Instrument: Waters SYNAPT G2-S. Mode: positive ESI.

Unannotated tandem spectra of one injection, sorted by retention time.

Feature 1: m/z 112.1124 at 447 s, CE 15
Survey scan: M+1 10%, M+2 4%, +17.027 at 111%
112.1107 100

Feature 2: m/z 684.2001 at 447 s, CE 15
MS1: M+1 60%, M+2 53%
147.0661 19
148.0678 6
207.0329 17
209.0358 8
221.0832 28
266.9932 13
267.0003 19
281.0486 20
324.9847 19
326.9850 8
341.0179 100
342.0183 29
343.0144 17
355.0676 44
355.0780 8
356.0722 15
400.9834 11
429.0857 26
430.0779 6
430.0885 16
431.0914 11
677.3234 10

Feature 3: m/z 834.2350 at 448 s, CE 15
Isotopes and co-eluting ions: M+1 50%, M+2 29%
147.0656 35
207.0310 17
221.0842 72
222.0843 23
266.9984 45
268.0011 17
269.0028 13
281.0504 80
282.0461 21
282.0542 17
283.0468 27
326.9666 13
341.0160 31
342.0164 14
343.0179 14
355.0695 100
356.0707 63
357.0682 65
358.0656 12
429.0873 13
834.2259 17
834.2434 15

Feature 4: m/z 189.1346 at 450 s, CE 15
103.0282 19
105.0679 21
107.0601 26
109.0774 22
116.0739 100
122.0822 24
123.0771 17
134.0672 17
144.1124 22
148.0645 19
150.0450 18
158.0974 22
162.0854 26
163.0857 21
170.0650 20
171.0657 25
175.0870 23
176.1609 20
177.1097 29
189.1321 17

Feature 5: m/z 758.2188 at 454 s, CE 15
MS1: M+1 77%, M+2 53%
147.0659 29
207.0334 22
221.0847 20
266.9970 13
281.0504 100
282.0473 22
282.0544 17
283.0436 8
283.0512 11
324.9866 7
326.9655 17
341.0169 42
342.0164 12
343.0120 6
355.0688 20
356.0704 6
415.0344 12
429.0851 18
431.0828 7
503.1042 15
504.1054 6
758.2198 8

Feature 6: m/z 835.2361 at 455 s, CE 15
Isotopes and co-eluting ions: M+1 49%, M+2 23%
147.0659 27
148.0672 18
207.0327 20
221.0830 55
222.0868 19
223.0800 23
266.9972 31
267.9994 26
281.0496 81
282.0519 64
283.0464 44
284.0470 18
326.9670 16
341.0150 27
342.0173 15
343.0126 19
344.0139 16
355.0689 100
356.0704 49
357.0656 80
417.0325 17
835.2362 29

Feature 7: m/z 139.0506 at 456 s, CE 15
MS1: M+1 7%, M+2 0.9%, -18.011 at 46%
111.2082 81
121.0377 100
121.2763 74

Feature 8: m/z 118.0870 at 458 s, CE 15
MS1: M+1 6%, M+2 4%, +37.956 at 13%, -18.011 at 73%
115.0451 68
118.0833 100

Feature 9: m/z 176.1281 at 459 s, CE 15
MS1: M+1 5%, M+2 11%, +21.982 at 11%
103.9596 50
109.0569 14
117.0518 15
120.9815 11
120.9865 13
121.9698 14
125.0480 25
137.0718 13
149.0234 12
158.1068 23
162.0899 12
168.0554 13
176.1249 18
176.1313 100

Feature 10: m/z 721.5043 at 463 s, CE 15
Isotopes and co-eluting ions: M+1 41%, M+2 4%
149.0448 51
209.0086 43
277.2230 62
327.0287 49
380.2951 44
396.3190 37
416.9285 53
444.7595 37
462.9178 43
502.4010 40
508.4940 43
533.2068 37
548.3919 40
565.9267 82
568.0526 41
606.6979 38
607.0216 68
635.9859 60
672.1015 56
675.6809 44
692.2325 38
698.3648 100

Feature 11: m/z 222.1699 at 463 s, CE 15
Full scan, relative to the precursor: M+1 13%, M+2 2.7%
108.0550 36
108.0830 50
118.0853 39
120.9709 23
123.9783 29
124.0788 20
135.0528 23
153.0791 39
161.0601 43
163.0935 61
167.0935 30
176.0670 33
177.1052 23
192.1063 37
206.1176 73
208.1716 21
209.1505 49
209.1855 20
222.1719 100

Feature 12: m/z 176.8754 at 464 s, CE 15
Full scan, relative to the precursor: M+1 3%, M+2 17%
118.0541 62
118.9225 70
120.9813 68
122.9825 32
125.0727 47
129.0712 42
135.0956 47
138.1102 36
151.0623 40
152.0669 100
161.0977 47
165.0713 34

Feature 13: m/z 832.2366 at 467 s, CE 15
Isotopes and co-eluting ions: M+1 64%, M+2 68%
147.0669 18
207.0340 13
221.0827 22
221.0883 20
223.0822 8
225.0421 14
266.9974 27
281.0510 71
282.0528 8
283.0504 10
326.9647 14
327.9660 7
341.0173 20
355.0684 100
356.0641 19
356.0709 28
357.0589 6
357.0724 13
415.0411 8
429.0899 7
430.0870 9
832.2320 7

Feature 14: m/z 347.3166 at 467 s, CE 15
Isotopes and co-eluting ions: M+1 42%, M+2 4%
113.1143 16
120.0837 10
134.1172 11
140.1449 50
141.1473 50
166.0772 19
187.0295 11
199.1437 19
206.1562 12
208.1830 9
212.2167 27
227.1951 21
229.1478 10
253.8822 30
256.2635 11
276.1752 11
283.2011 12
292.0296 9
302.1211 13
306.1529 12
322.2122 11
347.3138 100

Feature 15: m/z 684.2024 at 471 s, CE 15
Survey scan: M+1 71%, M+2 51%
147.0633 19
147.0682 25
207.0311 22
221.0845 87
266.9988 42
268.9949 19
281.0542 26
282.0516 16
324.9835 23
325.9860 17
341.0131 76
341.0190 100
342.0171 73
343.0124 22
343.0212 29
355.0703 43
356.0715 29
429.0863 43
429.0947 23
430.0841 29
431.0876 34
684.1964 27

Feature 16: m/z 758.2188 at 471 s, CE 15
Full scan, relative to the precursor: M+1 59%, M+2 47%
147.0659 21
149.0443 8
207.0326 16
221.0843 31
266.9971 6
281.0511 100
282.0478 19
282.0578 9
283.0474 15
299.0636 7
326.9642 10
341.0189 46
342.0129 18
343.0110 8
343.0214 7
355.0690 18
356.0692 6
415.0383 29
429.0868 16
503.0995 8
503.1141 6
758.2178 11

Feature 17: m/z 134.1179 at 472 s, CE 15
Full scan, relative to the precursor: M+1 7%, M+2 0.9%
134.0623 31
134.0670 43
134.1185 100

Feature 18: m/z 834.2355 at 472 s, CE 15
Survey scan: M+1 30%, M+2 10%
147.0636 21
147.0699 31
221.0824 52
221.0911 11
222.0869 26
223.0799 13
266.9970 28
281.0507 68
282.0526 31
283.0490 11
326.9622 11
341.0147 51
343.0160 17
355.0684 100
356.0692 76
357.0619 48
357.0740 35
418.0354 9
430.0920 12
536.4772 11
666.9825 13
834.2402 10

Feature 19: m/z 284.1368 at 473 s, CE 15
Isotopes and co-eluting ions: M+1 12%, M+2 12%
113.9585 42
117.0701 59
117.0755 38
122.0989 44
128.9546 40
134.9265 48
171.8131 60
176.1302 69
186.1126 51
188.1307 41
190.1445 100
195.9593 41
200.1398 51
206.0975 41
211.1641 53
227.1280 57
231.1379 45
244.1221 57
250.9648 60
266.9064 44
268.1655 64
272.9097 56

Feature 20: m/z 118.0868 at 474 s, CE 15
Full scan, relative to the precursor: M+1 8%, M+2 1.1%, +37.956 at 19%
118.0874 100

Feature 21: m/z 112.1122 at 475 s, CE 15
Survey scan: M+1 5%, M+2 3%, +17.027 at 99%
111.0803 18
112.1116 100
112.1156 27

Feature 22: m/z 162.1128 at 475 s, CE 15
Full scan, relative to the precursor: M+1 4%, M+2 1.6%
102.0931 100
105.0348 50
107.0604 90
122.0724 76
124.0850 52
136.1145 73
146.0660 93
151.1217 63

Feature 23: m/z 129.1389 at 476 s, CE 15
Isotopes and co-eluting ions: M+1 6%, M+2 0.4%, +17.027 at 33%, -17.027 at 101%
109.4921 67
113.1137 100

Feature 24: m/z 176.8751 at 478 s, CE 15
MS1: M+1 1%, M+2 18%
103.9567 44
110.0863 87
118.9200 40
120.9793 100
120.9829 100
122.9819 56
123.0897 49
136.9316 54
164.0718 74

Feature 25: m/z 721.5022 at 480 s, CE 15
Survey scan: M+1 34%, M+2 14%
112.1112 41
176.8764 50
193.1335 48
209.1149 77
215.1268 37
311.2943 68
314.1626 51
323.0607 37
345.8408 43
435.3529 52
491.7535 83
497.2851 66
500.8988 48
509.7563 60
613.2642 45
628.4407 54
630.7336 75
635.5884 100
653.2758 52
696.5996 77
700.3154 51
708.3314 75

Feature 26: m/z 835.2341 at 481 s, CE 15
149.0416 19
207.0275 17
209.0284 19
221.0823 37
221.0883 44
222.0867 37
266.9996 55
268.9956 23
281.0496 70
282.0546 33
283.0463 44
283.0610 17
326.9644 31
342.0162 26
355.0669 82
356.0687 21
357.0687 100
358.0662 28
359.0646 26
400.9772 23
503.1165 20
835.2358 29

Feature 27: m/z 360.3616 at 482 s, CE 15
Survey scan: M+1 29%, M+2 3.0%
109.1007 6
119.0893 20
126.1284 5
129.1010 4
136.1070 10
144.0833 6
146.9960 4
154.0894 4
157.0724 4
158.9012 6
171.1257 5
210.2227 4
217.1289 7
268.2974 70
268.3037 20
269.2974 8
269.3061 20
270.7621 5
283.9434 4
298.1593 4
298.9186 6
360.3586 100

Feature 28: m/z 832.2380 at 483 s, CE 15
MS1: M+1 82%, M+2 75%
147.0657 31
207.0333 29
221.0824 30
221.0881 22
266.9986 40
281.0495 67
282.0537 15
299.0592 7
326.9660 10
341.0160 18
342.0267 10
343.0103 8
355.0692 100
356.0701 29
357.0642 16
357.0742 12
415.0316 12
429.0905 11
499.0559 6
503.1067 8
504.1090 6
832.2332 19

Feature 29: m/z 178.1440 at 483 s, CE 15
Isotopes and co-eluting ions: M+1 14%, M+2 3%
103.9545 18
104.0512 15
108.0468 26
119.0536 17
120.9823 37
125.1076 35
134.0569 21
138.1132 35
148.0974 17
165.1408 18
166.1492 18
178.1456 100

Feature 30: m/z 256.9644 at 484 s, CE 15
112.1159 69
118.9185 75
119.0568 39
129.0687 74
132.0433 100
134.0975 43
135.0915 41
145.0647 61
145.0853 39
146.0716 72
169.0962 76
173.1057 56
174.0918 44
174.9406 52
181.1357 48
185.0675 61
201.0492 54
205.1076 78
225.0904 43
241.1417 61
242.2119 41
245.7487 41

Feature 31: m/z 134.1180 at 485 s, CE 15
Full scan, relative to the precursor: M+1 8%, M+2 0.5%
105.0748 29
108.8778 20
121.0796 25
123.8363 21
130.0996 37
134.1166 100

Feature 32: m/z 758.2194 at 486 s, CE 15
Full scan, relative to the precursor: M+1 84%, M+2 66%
147.0663 24
207.0327 24
221.0841 26
221.0908 6
222.0837 7
223.0795 5
266.9990 7
281.0502 100
282.0536 17
283.0481 20
326.9651 19
341.0172 54
342.0149 15
343.0151 7
355.0698 16
415.0279 6
415.0377 10
416.0372 8
429.0849 12
503.1055 12
504.1041 5
758.2153 13

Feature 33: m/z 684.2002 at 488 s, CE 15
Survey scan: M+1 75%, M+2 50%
147.0642 23
147.0685 28
149.0434 18
207.0297 50
221.0816 32
221.0881 34
222.0826 15
267.0001 48
281.0523 68
341.0121 72
341.0231 88
342.0160 59
343.0200 16
355.0703 48
355.0769 22
356.0703 46
357.0699 19
401.9817 15
402.2621 22
429.0881 100
430.0876 35
431.0855 18

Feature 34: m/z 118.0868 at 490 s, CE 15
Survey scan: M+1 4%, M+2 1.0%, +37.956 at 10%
102.0920 50
103.0885 31
105.8800 29
110.9848 30
118.0894 100

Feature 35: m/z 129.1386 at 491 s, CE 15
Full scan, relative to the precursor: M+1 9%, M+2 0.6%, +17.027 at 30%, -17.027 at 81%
111.0950 82
112.1107 100

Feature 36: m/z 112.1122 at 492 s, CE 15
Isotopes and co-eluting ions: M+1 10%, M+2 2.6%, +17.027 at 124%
112.1134 100

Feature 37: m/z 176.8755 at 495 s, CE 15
99.9958 51
105.0712 38
106.9441 41
109.0723 46
120.9845 43
121.0794 43
132.0829 92
133.0761 100
137.1059 51
150.1143 76
153.0885 54
160.9658 97
161.0813 100
162.0986 62
165.1378 70
166.1505 76

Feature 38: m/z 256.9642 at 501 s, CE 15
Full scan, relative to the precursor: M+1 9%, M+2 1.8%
102.0366 57
112.0772 69
114.9170 48
116.9146 48
126.0932 48
129.1049 96
132.0914 60
134.0949 80
136.1016 62
136.9317 62
141.1022 69
142.0694 53
143.0724 55
152.0750 50
154.9347 100
166.0857 76
175.0402 69
186.1302 60
188.0910 53
189.1270 60
214.1834 48
239.1366 62

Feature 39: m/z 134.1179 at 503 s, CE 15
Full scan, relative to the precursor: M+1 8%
119.0360 21
134.1185 100

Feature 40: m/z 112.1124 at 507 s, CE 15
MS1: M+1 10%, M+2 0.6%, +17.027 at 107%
112.1112 100

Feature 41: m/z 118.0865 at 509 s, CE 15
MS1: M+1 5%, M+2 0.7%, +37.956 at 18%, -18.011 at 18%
118.0874 100

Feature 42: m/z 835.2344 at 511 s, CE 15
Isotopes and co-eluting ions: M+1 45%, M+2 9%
147.0639 32
149.0454 22
207.0303 23
221.0853 53
222.0862 34
223.0824 26
266.9991 41
267.9961 22
268.9971 16
281.0476 56
281.0562 24
282.0515 43
283.0475 54
328.9618 19
341.0177 36
355.0676 72
356.0705 100
357.0612 40
357.0717 65
358.0701 27
359.0638 15
835.2274 24

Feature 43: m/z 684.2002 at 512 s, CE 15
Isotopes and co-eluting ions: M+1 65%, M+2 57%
147.0660 29
148.0686 10
207.0306 34
207.0363 7
208.0333 10
221.0848 57
223.0690 8
266.9907 8
267.0015 20
281.0524 36
324.9840 9
341.0172 100
342.0193 30
343.0170 36
355.0653 12
355.0739 14
356.0735 11
400.9858 9
429.0876 38
430.0938 13
684.1987 7
684.2092 9

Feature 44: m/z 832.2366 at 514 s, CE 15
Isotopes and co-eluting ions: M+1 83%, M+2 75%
147.0664 15
207.0318 16
221.0841 47
222.0860 9
223.0820 5
266.9986 33
267.9972 6
281.0503 71
282.0509 15
283.0493 7
326.9676 10
327.9639 7
341.0171 28
342.0151 9
355.0692 100
356.0705 30
357.0683 17
358.0687 5
400.9821 8
415.0356 9
429.0863 9
832.2380 12

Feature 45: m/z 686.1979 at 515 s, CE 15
147.0645 28
148.0666 29
149.0441 21
207.0335 30
221.0877 62
222.0940 23
267.9967 24
268.9952 27
281.0537 77
341.0163 100
342.0088 21
342.0186 64
343.0137 99
355.0666 26
356.0661 23
356.0775 46
357.0695 45
400.9837 24
430.0889 55
431.0777 30
431.0897 29
686.2000 42

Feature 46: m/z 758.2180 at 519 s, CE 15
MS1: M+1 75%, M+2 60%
147.0659 26
149.0452 5
207.0305 15
208.0343 4
221.0854 24
266.9956 5
267.0015 5
281.0505 100
282.0510 17
283.0463 8
326.9657 11
341.0170 42
342.0161 13
343.0145 7
355.0674 14
356.0729 5
415.0365 8
416.0341 4
429.0832 10
503.1057 12
758.2104 5
758.2263 7

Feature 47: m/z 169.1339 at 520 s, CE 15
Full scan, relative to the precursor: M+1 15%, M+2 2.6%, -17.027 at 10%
100.0776 77
107.0622 50
110.0245 70
124.0848 45
127.0506 45
128.0626 70
138.0580 45
141.0710 40
150.0385 58
151.0852 38
166.0352 55
169.1329 100

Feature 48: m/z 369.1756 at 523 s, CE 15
109.1048 16
126.0941 15
165.0664 12
222.9330 11
239.1041 27
241.1539 31
248.9889 13
250.9664 12
259.0160 11
266.9983 53
268.2589 39
268.2639 95
278.1335 13
281.0547 12
297.1511 16
305.1635 12
313.2003 15
324.3265 16
325.3239 13
327.0721 11
328.9676 20
369.1761 100

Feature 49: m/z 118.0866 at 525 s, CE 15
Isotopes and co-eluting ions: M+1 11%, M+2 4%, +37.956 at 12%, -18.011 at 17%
102.0919 100
118.0850 89

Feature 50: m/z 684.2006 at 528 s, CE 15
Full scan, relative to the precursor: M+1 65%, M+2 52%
147.0642 17
207.0333 34
208.0303 9
221.0796 8
221.0848 29
223.0791 10
266.9992 22
267.9962 7
281.0474 10
281.0535 18
324.9872 16
341.0174 100
342.0158 33
343.0144 14
355.0689 28
356.0658 18
400.9861 16
429.0755 10
429.0898 19
430.0865 16
431.0785 8
684.1970 8

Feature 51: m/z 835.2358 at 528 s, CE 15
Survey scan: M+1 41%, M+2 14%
147.0667 17
207.0336 18
221.0842 65
222.0897 20
223.0829 27
266.9979 35
281.0505 100
282.0476 18
282.0561 26
283.0476 50
327.9648 11
341.0170 33
342.0123 13
343.0147 25
355.0691 93
356.0663 39
356.0752 31
357.0674 76
358.0721 15
417.0345 10
835.2260 10
835.2456 24

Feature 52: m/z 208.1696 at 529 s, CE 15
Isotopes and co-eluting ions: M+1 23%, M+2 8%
122.0611 9
123.0685 4
135.0686 4
148.0723 8
148.0773 6
149.0845 3
151.1005 4
152.1036 6
162.0936 18
163.0949 7
164.1425 4
165.1161 9
176.1074 24
177.1115 7
177.1184 5
178.1210 49
192.1395 84
193.1427 37
193.1485 29
193.1699 12
194.1524 5
208.1698 100

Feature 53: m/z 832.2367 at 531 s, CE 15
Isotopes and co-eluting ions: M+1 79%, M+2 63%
147.0658 21
207.0322 21
221.0843 43
222.0848 6
266.9987 32
267.9967 6
281.0508 74
282.0510 18
283.0489 9
326.9662 11
341.0172 22
342.0193 4
343.0151 5
355.0692 100
356.0690 34
357.0663 17
400.9814 9
415.0309 5
415.0386 7
429.0851 10
430.0901 4
832.2335 11

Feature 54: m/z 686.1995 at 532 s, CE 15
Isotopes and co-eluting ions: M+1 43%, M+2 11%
147.0651 46
207.0283 17
207.0328 34
209.0263 16
221.0837 44
222.0897 17
223.0817 17
266.9986 47
281.0530 36
282.0494 18
341.0192 100
342.0180 56
343.0126 66
344.0175 13
355.0683 31
356.0674 16
357.0718 19
401.9848 15
429.0821 21
430.0880 17
431.0854 74
662.3430 15

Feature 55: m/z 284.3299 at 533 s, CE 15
100.0727 8
110.0726 11
111.0600 10
112.1136 15
121.0810 7
149.0695 13
174.1148 8
183.0808 7
184.1377 7
186.1255 6
191.1499 7
192.9817 8
199.1232 6
240.2352 11
249.9925 18
250.9653 12
251.9768 8
268.1654 12
268.9787 19
277.8894 7
278.1591 8
284.3311 100

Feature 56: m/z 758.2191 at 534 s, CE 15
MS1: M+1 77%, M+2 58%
147.0654 25
148.0649 4
207.0320 19
221.0845 24
222.0831 5
266.9990 14
281.0504 100
282.0515 27
283.0484 14
324.9867 6
326.9682 6
327.9644 5
341.0184 51
342.0164 15
343.0139 7
355.0695 14
415.0362 17
429.0851 14
503.1039 10
504.1064 4
758.2130 10
758.2271 5

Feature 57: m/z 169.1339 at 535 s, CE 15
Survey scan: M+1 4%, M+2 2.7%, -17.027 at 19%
118.9560 31
128.0626 55
128.1058 100
132.9465 35
136.0761 53
149.0499 53
150.0385 55
154.0653 39
169.1345 33

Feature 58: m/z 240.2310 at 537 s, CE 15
107.0573 55
119.0631 49
124.0851 96
125.9855 57
126.0782 100
136.0864 53
138.0943 100
147.0471 51
155.1221 67
158.0979 57
163.1191 65
167.1041 53
178.1362 92
180.9634 59
195.0571 59
195.1098 80
197.1297 57
206.0881 71
207.1530 73
214.0768 57
224.0907 73
240.2296 61

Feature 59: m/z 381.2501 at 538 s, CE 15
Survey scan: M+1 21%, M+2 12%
108.0667 55
120.0692 100
134.0285 57
161.1318 36
181.0519 49
183.1117 46
210.1167 39
211.1770 42
216.1431 45
218.1190 59
223.0211 48
241.2374 61
253.1142 54
265.9503 36
282.1132 54
311.1960 39
324.9805 74
326.1587 38
328.1045 65
363.1785 39
364.2023 45
365.2402 54

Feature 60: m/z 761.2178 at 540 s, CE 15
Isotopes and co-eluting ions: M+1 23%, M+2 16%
147.0655 63
148.0662 31
207.0329 59
221.0822 73
223.0814 25
281.0464 38
281.0545 93
282.0433 24
282.0521 85
283.0435 63
283.0503 100
284.0464 36
326.9670 23
341.0169 52
342.0145 58
343.0158 86
355.0704 30
356.0704 25
357.0696 32
417.0334 25
505.1006 36
761.2161 26
